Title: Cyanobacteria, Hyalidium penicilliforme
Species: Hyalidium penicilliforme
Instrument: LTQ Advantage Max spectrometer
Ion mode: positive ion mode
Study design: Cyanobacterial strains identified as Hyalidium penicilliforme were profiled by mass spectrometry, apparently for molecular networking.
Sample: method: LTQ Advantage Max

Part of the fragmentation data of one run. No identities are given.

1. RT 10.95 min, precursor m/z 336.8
131.8 (29), 201.1 (58), 227.2 (33), 236.4 (40), 238.1 (30), 240.2 (29), 244.6 (69), 254.9 (31), 258.2 (46), 258.9 (40), 300.4 (97), 304.6 (72), 305.3 (39), 308.5 (53), 318.1 (100), 319.0 (75), 320.2 (54), 328.0 (46)

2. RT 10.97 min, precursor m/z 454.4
266.1 (14), 280.1 (17), 281.2 (9), 282.2 (9), 292.2 (10), 338.0 (6), 420.1 (3), 421.2 (6), 422.2 (100), 423.4 (10), 436.3 (11), 437.4 (2)

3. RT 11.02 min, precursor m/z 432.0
123.8 (51), 299.0 (30), 301.2 (40), 302.1 (27), 324.7 (28), 373.9 (92), 393.1 (100), 395.2 (56), 400.4 (42), 406.5 (55), 413.5 (80), 414.1 (50), 414.8 (64), 415.6 (34), 419.5 (37), 421.2 (54), 422.3 (43), 423.2 (46)

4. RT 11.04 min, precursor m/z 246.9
161.0 (26), 163.4 (58), 164.2 (30), 173.0 (53), 187.2 (66), 188.5 (54), 201.2 (58), 201.9 (40), 219.0 (85), 229.2 (96), 232.0 (48), 233.8 (100), 234.6 (35), 235.3 (38), 236.8 (39), 238.3 (98), 241.7 (82), 246.9 (51)

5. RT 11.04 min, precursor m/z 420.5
181.0 (15), 231.3 (6), 280.1 (100), 281.2 (14), 290.0 (11), 307.0 (12), 308.0 (8), 321.2 (8), 348.4 (5), 383.2 (8), 385.0 (9), 385.7 (7), 397.0 (5), 397.9 (5), 402.0 (15), 403.1 (14), 409.6 (4), 411.2 (16)

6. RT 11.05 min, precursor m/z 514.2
342.1 (4), 369.6 (15), 382.1 (3), 398.3 (2), 436.1 (95), 450.9 (3), 452.0 (4), 453.1 (7), 454.1 (3), 468.0 (100), 482.0 (16), 482.7 (3), 483.7 (6), 484.9 (2), 496.1 (6)

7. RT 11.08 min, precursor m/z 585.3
174.1 (7), 187.9 (4), 277.1 (3), 359.1 (32), 552.4 (11), 553.3 (100), 567.4 (6)

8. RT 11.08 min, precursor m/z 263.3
132.9 (18), 137.9 (20), 147.1 (28), 176.2 (28), 195.4 (19), 206.2 (24), 217.0 (18), 218.6 (18), 221.0 (20), 227.0 (20), 227.6 (24), 234.9 (19), 238.5 (23), 240.0 (18), 245.0 (100), 253.7 (24), 254.6 (23), 260.5 (18)

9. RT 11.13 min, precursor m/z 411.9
218.6 (25), 222.9 (24), 242.9 (24), 254.1 (46), 272.3 (14), 367.5 (31), 375.2 (35), 376.2 (27), 379.3 (52), 380.4 (67), 387.0 (100), 390.3 (16), 392.0 (23), 393.3 (97), 394.4 (17), 395.3 (96), 402.3 (99), 403.5 (23)

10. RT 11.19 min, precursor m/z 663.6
423.0 (16), 458.9 (16), 475.0 (23), 507.4 (17), 528.5 (19), 550.6 (18), 558.0 (15), 604.2 (31), 609.3 (21), 615.3 (25), 621.3 (19), 628.1 (26), 631.2 (65), 638.7 (16), 645.2 (100), 646.1 (68), 646.7 (24), 654.7 (28)

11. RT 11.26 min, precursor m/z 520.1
215.2 (7), 385.2 (6), 385.8 (8), 386.9 (5), 404.5 (5), 417.2 (4), 420.1 (6), 452.2 (18), 460.1 (6), 470.3 (14), 474.0 (32), 484.0 (23), 488.0 (100), 492.7 (5), 501.0 (14), 502.0 (15), 510.1 (4), 511.0 (14)

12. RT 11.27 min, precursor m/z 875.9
625.5 (14), 660.4 (9), 702.9 (10), 704.1 (11), 745.0 (13), 758.8 (8), 759.4 (9), 781.8 (10), 796.1 (12), 811.3 (23), 817.0 (8), 825.2 (9), 838.4 (7), 843.1 (100), 844.2 (49), 856.5 (14), 857.3 (11), 858.4 (17)
